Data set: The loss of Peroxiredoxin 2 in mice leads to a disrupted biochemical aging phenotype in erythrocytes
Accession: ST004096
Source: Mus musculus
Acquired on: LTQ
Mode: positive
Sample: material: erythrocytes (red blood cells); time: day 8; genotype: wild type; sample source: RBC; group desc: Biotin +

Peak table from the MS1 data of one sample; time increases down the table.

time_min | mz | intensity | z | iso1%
4.36 | 448.1 | 2.0e4 | - | -
4.36 | 540.3 | 8.2e3 | - | -
4.36 | 404.7 | 6.9e3 | - | -
4.37 | 557.0 | 7.7e3 | - | -
4.38 | 411.1 | 1.9e4 | - | -
4.38 | 548.1 | 1.0e4 | 1 | 23
4.38 | 546.8 | 9.3e3 | - | -
4.39 | 320.4 | 8.1e3 | - | -
4.39 | 553.4 | 6.9e3 | - | -
4.39 | 567.1 | 2.3e4 | - | -
4.39 | 277.1 | 1.3e4 | - | -
4.39 | 664.3 | 9.3e3 | 1 | 43
4.39 | 561.2 | 7.9e3 | - | -
4.39 | 467.4 | 7.9e3 | - | -
4.40 | 105.1 | 1.3e4 | - | -
4.40 | 562.2 | 9.0e3 | - | -
4.41 | 618.2 | 1.7e4 | - | -
4.41 | 619.3 | 1.1e4 | - | -
4.42 | 382.1 | 5.6e4 | - | -
4.42 | 387.3 | 2.4e4 | - | -
4.42 | 576.0 | 7.6e3 | - | -
4.42 | 577.0 | 7.3e3 | - | -
4.42 | 578.0 | 7.0e3 | - | -
4.42 | 338.1 | 3.7e4 | - | -
4.42 | 281.1 | 2.7e4 | - | -
4.42 | 303.2 | 1.4e4 | - | -
4.42 | 340.2 | 1.3e4 | - | -
4.42 | 348.1 | 1.2e4 | - | -
4.42 | 365.0 | 1.0e4 | - | -
4.42 | 412.5 | 9.2e3 | - | -
4.42 | 586.5 | 8.9e3 | 1 | 26
4.43 | 329.2 | 2.6e4 | - | -
4.43 | 596.5 | 2.4e4 | 1 | 17
4.43 | 339.1 | 1.5e4 | - | -
4.43 | 347.2 | 1.0e4 | - | -
4.43 | 601.2 | 9.1e3 | - | -
4.43 | 352.2 | 7.7e3 | - | -
4.43 | 810.9 | 7.6e3 | - | -
4.43 | 812.2 | 6.9e3 | - | -
4.44 | 274.1 | 2.2e4 | - | -
4.44 | 453.9 | 1.6e4 | - | -
4.44 | 445.3 | 8.8e3 | - | -
4.44 | 484.1 | 7.0e3 | 1 | 45
4.44 | 287.1 | 1.4e4 | - | -
4.44 | 146.2 | 1.4e4 | - | -
4.44 | 128.2 | 1.3e4 | - | -
4.44 | 367.3 | 1.0e4 | - | -
4.44 | 538.2 | 9.7e3 | - | -
4.45 | 431.3 | 2.5e4 | 1 | 44
4.45 | 611.1 | 2.1e4 | 1 | 21
4.45 | 408.4 | 1.5e4 | - | -
4.45 | 465.2 | 1.2e4 | - | -
4.45 | 456.3 | 1.2e4 | - | -
4.45 | 464.1 | 9.6e3 | - | -
4.45 | 606.2 | 9.5e3 | - | -
4.45 | 377.1 | 8.0e3 | - | -
4.45 | 466.1 | 7.1e3 | - | -
4.46 | 426.1 | 6.3e4 | 1 | 28
4.46 | 627.4 | 8.6e3 | - | -
4.47 | 504.0 | 1.8e4 | 1 | 37
4.47 | 625.7 | 1.4e4 | - | -
4.47 | 175.0 | 5.6e4 | - | -
4.47 | 156.2 | 1.0e4 | - | -
4.48 | 640.5 | 2.1e4 | - | -
4.48 | 115.2 | 1.8e4 | - | -
4.48 | 221.1 | 1.8e4 | - | -
4.48 | 259.2 | 1.5e4 | - | -
4.48 | 534.2 | 1.1e4 | - | -
4.48 | 635.2 | 8.0e3 | - | -
4.49 | 220.1 | 4.8e4 | - | -
4.49 | 192.1 | 2.4e4 | - | -
4.49 | 317.8 | 1.0e4 | - | -
4.49 | 811.8 | 8.0e3 | 1 | 51
4.50 | 495.8 | 1.6e4 | 1 | 26
4.50 | 425.5 | 1.2e4 | - | -
4.50 | 538.1 | 1.1e4 | - | -
4.50 | 523.3 | 9.0e3 | 1 | 52
4.50 | 322.4 | 7.7e3 | - | -
4.50 | 522.3 | 6.9e3 | - | -
4.50 | 411.5 | 2.9e4 | - | -
4.50 | 404.2 | 2.2e4 | - | -
4.50 | 409.2 | 1.6e4 | - | -
4.50 | 403.4 | 1.5e4 | - | -
4.50 | 405.0 | 1.3e4 | - | -
4.50 | 655.1 | 1.3e4 | - | -
4.50 | 377.2 | 7.0e3 | - | -
4.51 | 669.9 | 1.3e4 | - | -
4.51 | 507.1 | 1.3e4 | 1 | 26
4.51 | 405.2 | 1.2e4 | - | -
4.52 | 453.1 | 1.3e4 | - | -
4.52 | 484.1 | 7.2e3 | - | -
4.52 | 129.1 | 5.0e4 | - | -
4.52 | 514.3 | 1.6e4 | - | -
4.52 | 685.3 | 7.0e3 | - | -
4.53 | 519.1 | 1.1e4 | - | -
4.53 | 505.0 | 8.9e3 | 1 | 33
4.53 | 678.4 | 8.1e3 | - | -
4.54 | 236.0 | 3.4e4 | - | -
4.54 | 214.1 | 3.3e4 | - | -
4.54 | 811.1 | 9.1e3 | 1 | 76
4.54 | 384.2 | 1.5e4 | - | -
4.54 | 342.2 | 1.4e4 | - | -
4.54 | 528.9 | 9.4e3 | 1 | 47
4.54 | 541.1 | 9.0e3 | - | -
4.55 | 341.3 | 1.1e4 | - | -
4.55 | 364.1 | 8.1e3 | - | -
4.56 | 411.8 | 2.6e4 | - | -
4.56 | 385.3 | 1.5e4 | - | -
4.56 | 539.9 | 1.5e4 | - | -
4.56 | 535.7 | 8.8e3 | - | -
4.56 | 369.3 | 8.6e3 | - | -
4.56 | 547.1 | 7.0e3 | - | -
4.57 | 551.1 | 1.6e4 | 1 | 50
4.57 | 210.1 | 6.3e4 | - | -
4.57 | 267.3 | 4.2e4 | - | -
4.57 | 208.1 | 3.7e4 | - | -
4.57 | 433.5 | 1.4e4 | - | -
4.57 | 565.3 | 8.6e3 | - | -
4.57 | 425.3 | 7.6e3 | - | -
4.58 | 562.1 | 3.8e4 | 1 | 17
4.58 | 233.1 | 3.7e4 | - | -
4.58 | 290.1 | 1.3e4 | - | -
4.58 | 456.2 | 9.0e3 | - | -
4.58 | 632.1 | 7.5e3 | - | -
4.59 | 495.2 | 2.4e4 | 1 | 29
4.59 | 328.1 | 1.9e4 | - | -
4.59 | 327.2 | 1.8e4 | - | -
4.59 | 574.1 | 1.1e4 | 1 | 60
4.59 | 758.1 | 1.0e4 | 1 | 50
4.59 | 473.2 | 7.9e3 | - | -
4.59 | 462.0 | 7.4e3 | - | -
4.59 | 394.4 | 6.1e4 | - | -
4.59 | 373.2 | 3.9e4 | - | -
4.59 | 372.1 | 3.2e4 | - | -
4.59 | 371.2 | 2.3e4 | - | -
4.59 | 374.1 | 2.2e4 | - | -
4.59 | 375.1 | 2.0e4 | - | -
4.59 | 572.9 | 1.7e4 | - | -
4.59 | 465.3 | 1.7e4 | - | -
4.59 | 464.1 | 1.4e4 | - | -
4.59 | 466.1 | 1.3e4 | 1 | 35
4.59 | 386.4 | 1.2e4 | - | -
4.59 | 570.1 | 1.1e4 | - | -
4.59 | 467.9 | 1.1e4 | - | -
4.59 | 573.4 | 1.0e4 | - | -
4.59 | 458.1 | 9.2e3 | - | -
4.59 | 380.3 | 8.5e3 | - | -
4.59 | 376.1 | 8.5e3 | - | -
4.59 | 471.2 | 8.3e3 | - | -
4.59 | 811.9 | 8.2e3 | - | -
4.59 | 555.6 | 7.3e3 | - | -
4.60 | 514.1 | 6.4e4 | 1 | 33
4.60 | 286.1 | 2.4e4 | - | -
4.60 | 285.2 | 2.1e4 | - | -
4.60 | 310.1 | 1.2e4 | - | -
4.60 | 309.1 | 1.2e4 | - | -
4.60 | 571.1 | 8.8e3 | - | -
4.60 | 381.2 | 8.6e3 | - | -
4.60 | 450.0 | 8.4e3 | - | -
4.60 | 810.8 | 7.6e3 | - | -
4.61 | 284.2 | 3.6e4 | - | -
4.61 | 584.0 | 2.2e4 | - | -
4.61 | 596.2 | 2.1e4 | 1 | 19
4.61 | 312.2 | 2.0e4 | - | -
4.61 | 582.2 | 1.0e4 | - | -
4.61 | 632.6 | 8.8e3 | - | -
4.61 | 567.3 | 8.0e3 | - | -
4.61 | 580.4 | 7.5e3 | - | -
4.62 | 595.1 | 3.2e4 | - | -
4.62 | 317.2 | 2.3e4 | - | -
4.62 | 293.2 | 1.4e4 | - | -
4.62 | 340.2 | 1.2e4 | - | -
4.62 | 126.2 | 1.1e4 | - | -
4.62 | 435.9 | 7.6e3 | - | -
4.62 | 593.0 | 7.4e3 | - | -
4.62 | 313.2 | 4.8e4 | - | -
4.62 | 270.2 | 3.9e4 | - | -
4.62 | 338.2 | 3.9e4 | 1 | 36
4.62 | 399.1 | 2.3e4 | - | -
4.62 | 413.2 | 2.0e4 | - | -
4.62 | 607.2 | 1.8e4 | - | -
4.62 | 453.8 | 1.5e4 | - | -
4.62 | 602.3 | 1.3e4 | - | -
4.62 | 416.1 | 1.3e4 | - | -
4.62 | 398.2 | 1.2e4 | - | -
4.62 | 646.3 | 1.2e4 | - | -
4.62 | 360.1 | 1.1e4 | - | -
4.62 | 538.1 | 1.1e4 | - | -
4.62 | 422.1 | 1.0e4 | - | -
4.62 | 598.3 | 1.0e4 | - | -
4.62 | 599.8 | 1.0e4 | 1 | 54
4.62 | 400.2 | 1.0e4 | - | -
4.62 | 430.6 | 7.9e3 | - | -
4.62 | 483.8 | 7.8e3 | - | -
4.62 | 520.1 | 7.0e3 | - | -
4.62 | 437.2 | 7.0e3 | 1 | 45
4.62 | 589.8 | 6.9e3 | - | -
4.62 | 648.8 | 6.9e3 | - | -
4.63 | 418.2 | 3.5e4 | - | -
4.63 | 329.2 | 3.3e4 | - | -
